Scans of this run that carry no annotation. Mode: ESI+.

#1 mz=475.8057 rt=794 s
[89.059,661]
[113.128,202]
[133.086,376]
[149.092,385]
[165.090,193]
[210.118,248]
[232.124,275]
[277.214,202]
[311.120,229]
[322.246,266]
[327.206,202]
[334.164,183]
[348.225,257]
[360.205,193]
[408.748,468]
[409.251,248]
[411.222,1000]
[411.721,395]
[418.222,229]
[431.276,211]
[459.273,587]
[465.310,514]
[467.287,303]
[467.351,248]
[467.789,468]
[472.821,303]
[473.826,193]
[475.805,542]

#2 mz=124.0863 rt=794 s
[83.060,116]
[124.085,1000]

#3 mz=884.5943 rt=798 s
[87.042,35]
[89.058,66]
[121.100,26]
[133.085,172]
[147.084,33]
[165.102,30]
[167.114,33]
[175.095,27]
[177.043,35]
[209.118,34]
[233.191,72]
[234.197,40]
[277.220,110]
[321.246,30]
[434.758,35]
[435.218,54]
[479.245,28]
[581.365,38]
[686.444,28]
[713.377,40]
[713.447,602]
[714.453,228]
[715.452,72]
[757.513,27]
[867.581,84]
[868.575,69]
[880.975,27]
[884.594,1000]

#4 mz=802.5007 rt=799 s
[171.063,50]
[199.091,24]
[217.096,27]
[233.196,24]
[234.195,20]
[243.117,27]
[259.112,22]
[271.133,22]
[287.146,37]
[303.136,45]
[315.173,20]
[332.176,26]
[375.205,33]
[391.188,48]
[420.217,24]
[435.202,22]
[479.247,36]
[557.979,22]
[567.296,24]
[669.416,44]
[670.428,22]
[714.453,20]
[715.446,24]
[729.414,53]
[730.412,20]
[798.543,77]
[800.541,22]
[802.500,1000]

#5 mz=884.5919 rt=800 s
[87.035,92]
[89.060,191]
[121.065,76]
[133.084,331]
[139.071,59]
[142.058,74]
[150.061,86]
[151.050,71]
[177.111,120]
[209.116,173]
[233.184,142]
[234.193,97]
[266.225,81]
[277.226,99]
[278.224,66]
[299.184,64]
[323.130,66]
[489.326,61]
[581.373,160]
[706.546,66]
[713.256,89]
[713.385,92]
[713.444,1000]
[714.451,361]
[715.450,94]
[716.461,92]
[757.480,120]
[884.599,941]

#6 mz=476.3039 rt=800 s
[80.052,254]
[89.058,1000]
[121.064,582]
[133.085,590]
[135.102,229]
[166.090,344]
[177.112,377]
[199.120,262]
[204.115,328]
[221.137,418]
[266.010,271]
[277.200,295]
[282.181,467]
[331.165,394]
[378.728,254]
[409.750,344]
[411.234,541]
[411.733,508]
[412.249,254]
[451.232,353]
[459.281,779]
[459.329,287]
[464.830,328]
[465.331,295]
[467.281,369]
[467.347,246]
[467.790,385]
[476.299,844]

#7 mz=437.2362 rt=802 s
[187.900,49]
[256.945,51]
[268.995,28]
[298.971,49]
[323.141,34]
[345.962,34]
[434.255,99]
[434.295,62]
[434.748,99]
[434.778,71]
[435.215,133]
[435.268,41]
[437.233,1000]

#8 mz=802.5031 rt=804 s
[90.056,21]
[150.076,19]
[188.069,22]
[199.092,30]
[234.188,22]
[235.009,21]
[247.829,30]
[257.146,19]
[287.151,28]
[303.125,22]
[311.287,19]
[327.094,21]
[331.172,26]
[375.194,19]
[391.182,20]
[463.248,34]
[523.252,23]
[551.299,57]
[567.303,21]
[647.879,23]
[658.222,21]
[669.421,45]
[729.413,26]
[798.560,78]
[799.389,28]
[799.552,66]
[800.568,27]
[802.496,1000]

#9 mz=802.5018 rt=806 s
[202.077,24]
[215.087,18]
[243.125,66]
[262.103,24]
[271.151,34]
[287.141,63]
[288.150,18]
[303.140,20]
[306.117,23]
[315.171,25]
[321.239,28]
[331.165,19]
[419.222,26]
[419.253,26]
[426.811,18]
[435.232,33]
[463.250,69]
[523.263,33]
[637.356,17]
[670.414,30]
[729.375,18]
[729.419,23]
[730.405,18]
[798.547,49]
[799.355,21]
[799.550,20]
[800.495,18]
[802.499,1000]

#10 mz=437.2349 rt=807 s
[122.981,72]
[190.892,72]
[209.074,56]
[298.969,66]
[347.166,69]
[381.166,62]
[388.825,49]
[434.247,102]
[434.752,154]
[435.182,62]
[435.227,318]
[435.252,236]
[435.288,121]
[437.236,1000]

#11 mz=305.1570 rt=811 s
[138.907,90]
[147.049,62]
[269.078,34]
[281.901,48]
[303.051,39]
[303.142,236]
[305.155,1000]

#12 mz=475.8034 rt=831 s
[89.058,545]
[133.090,289]
[165.088,333]
[177.106,154]
[178.900,141]
[183.017,141]
[209.114,179]
[233.188,199]
[254.153,167]
[263.215,147]
[270.143,160]
[282.188,147]
[283.146,160]
[286.903,160]
[295.688,141]
[337.174,218]
[337.973,192]
[342.709,173]
[361.221,186]
[409.752,154]
[411.234,622]
[451.232,250]
[459.269,301]
[464.813,487]
[465.814,173]
[467.284,340]
[468.297,147]
[475.804,1000]

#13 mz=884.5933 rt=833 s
[80.940,68]
[87.040,68]
[89.058,225]
[91.060,76]
[119.084,111]
[128.039,73]
[133.080,210]
[149.094,71]
[166.093,76]
[209.016,71]
[233.185,319]
[243.121,76]
[265.160,81]
[271.149,84]
[277.221,218]
[299.181,73]
[366.097,73]
[397.847,84]
[409.210,78]
[713.439,1000]
[714.389,91]
[714.435,230]
[715.436,157]
[757.467,170]
[778.450,71]
[867.582,162]
[882.599,99]
[884.601,914]

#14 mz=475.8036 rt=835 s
[89.058,333]
[113.130,194]
[121.064,271]
[133.083,257]
[134.087,208]
[138.903,243]
[142.058,181]
[144.074,188]
[167.110,208]
[173.077,181]
[177.112,312]
[179.120,194]
[188.099,368]
[197.077,215]
[243.124,215]
[260.182,222]
[268.161,236]
[277.212,271]
[304.191,229]
[304.696,375]
[392.239,229]
[409.250,354]
[411.226,764]
[459.276,479]
[467.292,1000]
[467.775,201]
[473.337,271]
[473.826,257]

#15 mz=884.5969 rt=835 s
[117.095,52]
[133.088,155]
[134.086,53]
[147.077,65]
[151.112,61]
[165.091,79]
[175.096,72]
[177.110,63]
[191.106,63]
[233.189,288]
[276.219,52]
[277.024,65]
[277.214,164]
[307.178,53]
[317.835,53]
[391.229,52]
[450.924,85]
[581.363,72]
[685.413,57]
[713.444,478]
[714.464,124]
[715.469,53]
[757.469,151]
[861.603,53]
[867.577,63]
[875.608,57]
[882.989,52]
[884.592,1000]

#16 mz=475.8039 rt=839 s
[80.946,267]
[89.057,208]
[121.062,321]
[165.092,283]
[177.111,364]
[188.103,385]
[221.138,438]
[232.128,321]
[254.142,358]
[276.153,198]
[277.215,262]
[303.235,208]
[304.185,294]
[315.194,230]
[326.208,203]
[408.745,241]
[409.245,300]
[411.226,1000]
[411.733,615]
[437.227,214]
[459.280,658]
[460.284,235]
[464.813,604]
[467.292,915]
[467.794,706]
[473.335,572]
[473.833,246]
[475.802,898]

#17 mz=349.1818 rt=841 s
[80.947,55]
[85.100,72]
[283.219,62]
[347.126,116]
[347.162,219]
[349.181,1000]

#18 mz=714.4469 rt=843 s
[155.064,18]
[171.063,20]
[199.094,34]
[215.092,20]
[271.148,20]
[287.145,42]
[375.206,20]
[391.196,23]
[463.254,25]
[479.245,15]
[641.348,26]
[710.494,22]
[711.492,25]
[714.446,1000]

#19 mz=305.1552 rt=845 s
[231.126,60]
[257.971,51]
[303.146,228]
[305.158,1000]

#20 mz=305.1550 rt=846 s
[152.033,85]
[199.165,33]
[299.266,33]
[303.140,115]
[303.182,48]
[305.157,1000]

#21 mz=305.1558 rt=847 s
[113.061,70]
[235.916,61]
[238.192,48]
[303.140,215]
[305.157,1000]

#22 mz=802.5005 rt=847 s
[155.071,27]
[171.070,23]
[199.092,21]
[202.067,21]
[243.115,29]
[259.115,35]
[278.222,25]
[287.149,55]
[289.127,20]
[303.137,27]
[315.165,19]
[347.163,19]
[375.197,51]
[462.965,25]
[463.250,34]
[479.238,41]
[500.810,20]
[507.282,29]
[551.305,36]
[567.297,23]
[632.892,22]
[669.421,62]
[798.522,30]
[798.558,38]
[799.449,28]
[799.489,21]
[799.550,52]
[802.498,1000]

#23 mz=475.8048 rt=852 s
[89.059,624]
[113.134,310]
[133.083,207]
[166.091,138]
[177.109,162]
[210.107,121]
[232.126,166]
[243.151,121]
[304.694,124]
[321.240,259]
[365.969,121]
[370.743,124]
[403.239,217]
[408.749,372]
[411.227,421]
[411.723,214]
[416.293,128]
[444.327,145]
[445.337,138]
[449.287,210]
[459.270,472]
[464.817,135]
[465.309,238]
[467.292,1000]
[467.541,124]
[467.796,376]
[473.333,407]
[475.801,903]

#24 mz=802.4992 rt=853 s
[128.042,21]
[157.122,19]
[172.066,18]
[174.097,17]
[197.980,20]
[257.145,20]
[259.113,33]
[271.148,33]
[303.140,20]
[306.128,18]
[311.294,22]
[315.177,21]
[331.167,34]
[375.200,67]
[437.222,22]
[463.245,39]
[523.272,43]
[538.382,20]
[551.304,22]
[567.293,30]
[595.327,19]
[669.368,20]
[669.416,61]
[670.409,23]
[729.399,28]
[798.530,71]
[799.555,24]
[802.500,1000]

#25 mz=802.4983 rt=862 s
[141.051,20]
[147.073,20]
[149.088,24]
[166.092,17]
[199.098,41]
[202.078,22]
[233.187,42]
[234.192,46]
[271.148,17]
[303.141,28]
[311.293,132]
[312.300,36]
[347.152,17]
[419.227,17]
[463.252,49]
[480.251,18]
[551.287,18]
[669.332,21]
[669.422,68]
[669.473,19]
[729.359,22]
[798.545,43]
[798.643,100]
[799.491,23]
[799.552,37]
[799.647,54]
[800.687,18]
[802.501,1000]

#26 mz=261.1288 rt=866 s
[259.118,36]
[261.130,1000]

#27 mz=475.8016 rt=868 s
[89.062,714]
[107.965,175]
[121.065,476]
[133.087,421]
[144.076,206]
[164.084,182]
[183.099,206]
[188.103,254]
[199.091,182]
[200.858,230]
[200.948,190]
[226.118,246]
[233.190,262]
[234.143,222]
[267.185,238]
[304.200,254]
[309.949,325]
[336.171,262]
[368.259,182]
[409.252,516]
[410.861,206]
[411.230,238]
[411.748,238]
[418.245,182]
[464.803,532]
[467.297,1000]
[473.318,190]
[475.802,841]

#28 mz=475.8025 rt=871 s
[89.064,333]
[114.135,314]
[121.062,257]
[131.061,267]
[155.097,343]
[157.111,257]
[158.966,238]
[177.110,486]
[200.951,419]
[219.097,314]
[221.137,914]
[232.130,1000]
[235.022,238]
[243.161,381]
[254.140,305]
[255.141,333]
[276.156,467]
[304.191,590]
[400.741,305]
[411.230,419]
[411.740,419]
[419.232,238]
[459.285,924]
[464.812,743]
[465.818,381]
[467.276,476]
[473.403,267]
[475.799,552]

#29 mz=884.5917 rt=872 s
[89.058,94]
[121.066,95]
[131.073,54]
[133.083,128]
[147.080,123]
[162.997,48]
[165.093,95]
[177.111,61]
[210.117,42]
[221.137,42]
[226.950,74]
[233.188,314]
[233.220,43]
[247.216,60]
[277.070,46]
[277.215,315]
[291.213,38]
[375.200,49]
[595.322,40]
[631.900,37]
[713.451,45]
[757.479,54]
[801.480,63]
[812.969,40]
[867.546,39]
[867.578,55]
[868.577,87]
[884.593,1000]

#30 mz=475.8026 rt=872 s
[89.059,677]
[113.129,490]
[121.061,594]
[133.082,990]
[144.076,417]
[166.087,385]
[177.112,760]
[200.951,802]
[210.121,521]
[255.147,375]
[303.236,344]
[326.211,573]
[327.214,656]
[375.198,375]
[407.196,365]
[408.750,385]
[409.248,531]
[410.958,312]
[411.238,438]
[411.729,438]
[439.272,344]
[457.286,312]
[459.275,729]
[464.833,375]
[465.822,323]
[467.794,1000]
[468.801,302]
[475.797,948]

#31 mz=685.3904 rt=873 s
[101.090,6]
[115.073,6]
[129.102,6]
[184.880,7]
[199.162,6]
[216.928,13]
[226.949,6]
[244.166,11]
[289.938,7]
[325.217,8]
[329.180,8]
[340.729,6]
[366.898,8]
[418.285,8]
[426.285,9]
[430.916,9]
[447.886,7]
[451.964,6]
[478.846,6]
[583.900,6]
[620.419,7]
[625.395,8]
[657.347,6]
[678.162,9]
[679.468,6]
[683.394,27]
[683.601,7]
[685.391,1000]

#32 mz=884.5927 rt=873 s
[89.057,137]
[117.091,33]
[133.088,73]
[165.085,44]
[177.110,42]
[207.127,32]
[221.137,38]
[226.954,65]
[233.193,110]
[234.196,54]
[235.033,25]
[277.214,270]
[294.946,29]
[321.249,33]
[441.914,31]
[500.294,30]
[541.408,28]
[570.758,31]
[601.307,25]
[669.437,25]
[735.496,25]
[757.483,31]
[827.754,37]
[860.876,32]
[867.561,57]
[868.552,53]
[868.605,46]
[884.596,1000]

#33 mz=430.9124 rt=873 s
[89.058,42]
[90.976,162]
[133.087,141]
[134.087,65]
[158.962,333]
[159.971,58]
[177.115,49]
[226.950,1000]
[236.130,42]
[241.114,39]
[271.153,151]
[303.225,51]
[361.101,44]
[361.234,46]
[405.258,39]
[415.248,199]
[425.224,69]
[428.227,174]
[428.312,37]
[428.731,49]
[429.177,44]

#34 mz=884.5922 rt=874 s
[87.042,41]
[113.060,55]
[121.061,147]
[131.067,89]
[133.084,128]
[135.118,48]
[147.080,58]
[163.108,85]
[165.091,116]
[171.978,41]
[175.077,42]
[177.110,49]
[200.953,49]
[216.910,49]
[226.949,114]
[233.192,244]
[259.230,42]
[260.208,75]
[277.214,236]
[287.162,54]
[362.923,48]
[363.163,42]
[446.893,39]
[463.261,39]
[745.465,72]
[867.565,48]
[868.578,51]
[884.594,1000]

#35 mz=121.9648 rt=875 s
[80.936,43]
[121.964,1000]

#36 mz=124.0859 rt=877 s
[123.079,147]
[123.962,314]
[124.065,52]
[124.087,1000]

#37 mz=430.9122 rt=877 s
[89.057,89]
[90.975,131]
[90.990,89]
[121.069,152]
[127.032,84]
[133.084,232]
[151.048,156]
[158.963,114]
[177.087,127]
[177.110,59]
[221.139,84]
[226.950,1000]
[227.950,143]
[252.879,72]
[283.182,152]
[294.934,72]
[311.296,76]
[316.186,84]
[327.177,203]
[362.924,76]
[363.160,68]
[373.166,101]
[397.192,118]
[400.408,51]
[413.234,68]
[415.242,72]
[416.246,105]
[429.309,76]

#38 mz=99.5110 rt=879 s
[79.000,101]
[88.004,256]
[89.000,213]
[97.009,1000]
[98.008,242]

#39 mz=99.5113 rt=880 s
[74.935,82]
[78.872,43]
[78.997,52]
[87.004,130]
[88.003,391]
[89.001,136]
[97.008,1000]
[97.103,37]
[98.007,522]

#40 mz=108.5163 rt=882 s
[77.003,160]
[77.997,146]
[86.007,418]
[87.003,1000]
[89.008,197]
[91.101,75]
[96.007,765]
[97.949,117]
[98.865,131]
[100.101,113]
[105.013,277]

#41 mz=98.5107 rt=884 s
[87.003,1000]
[88.004,319]
[88.022,183]
[90.946,272]
[96.008,916]
[97.009,298]

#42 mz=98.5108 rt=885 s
[86.005,83]
[87.003,716]
[87.111,58]
[88.001,50]
[90.948,147]
[96.008,1000]
[97.006,237]

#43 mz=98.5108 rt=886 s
[77.997,109]
[86.003,120]
[87.002,783]
[96.009,1000]
[97.009,345]

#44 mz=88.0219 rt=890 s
[86.006,1000]

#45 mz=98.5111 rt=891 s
[87.003,1000]
[90.945,46]
[95.011,171]
[96.008,674]
[97.006,73]

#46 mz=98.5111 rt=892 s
[87.002,689]
[90.946,124]
[95.014,128]
[95.917,61]
[96.008,1000]
[97.007,197]

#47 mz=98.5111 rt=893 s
[74.935,58]
[77.000,60]
[78.000,36]
[78.998,64]
[86.008,112]
[87.003,938]
[87.900,26]
[90.007,32]
[95.011,60]
[96.009,1000]

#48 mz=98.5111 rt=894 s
[86.002,42]
[87.002,1000]
[88.941,65]
[90.947,40]
[92.019,67]
[92.872,45]
[95.012,154]
[96.008,980]

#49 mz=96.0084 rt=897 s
[77.998,41]
[86.006,89]
[87.003,1000]
[88.005,34]
[89.900,25]
[90.949,42]
[92.996,24]
[96.009,427]

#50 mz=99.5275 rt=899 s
[77.999,129]
[86.007,58]
[87.003,1000]
[88.004,57]
[90.945,21]
[95.010,23]
[96.008,400]
[97.009,114]

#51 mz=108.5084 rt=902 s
[81.940,163]
[86.006,276]
[87.003,1000]
[87.030,61]
[87.052,98]
[90.942,183]
[95.011,219]
[96.009,281]
[97.008,85]
[99.020,138]
[99.947,211]
[100.941,61]
[106.942,85]

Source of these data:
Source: Citrus sinensis
Acquired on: maXis 4G
Study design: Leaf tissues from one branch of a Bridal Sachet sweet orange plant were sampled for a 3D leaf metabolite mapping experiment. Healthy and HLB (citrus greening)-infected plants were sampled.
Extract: ethanol (100%)
Material: leaf
Project: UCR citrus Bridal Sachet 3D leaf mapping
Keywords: citrus, orange, HLB, greening, leaf
Repository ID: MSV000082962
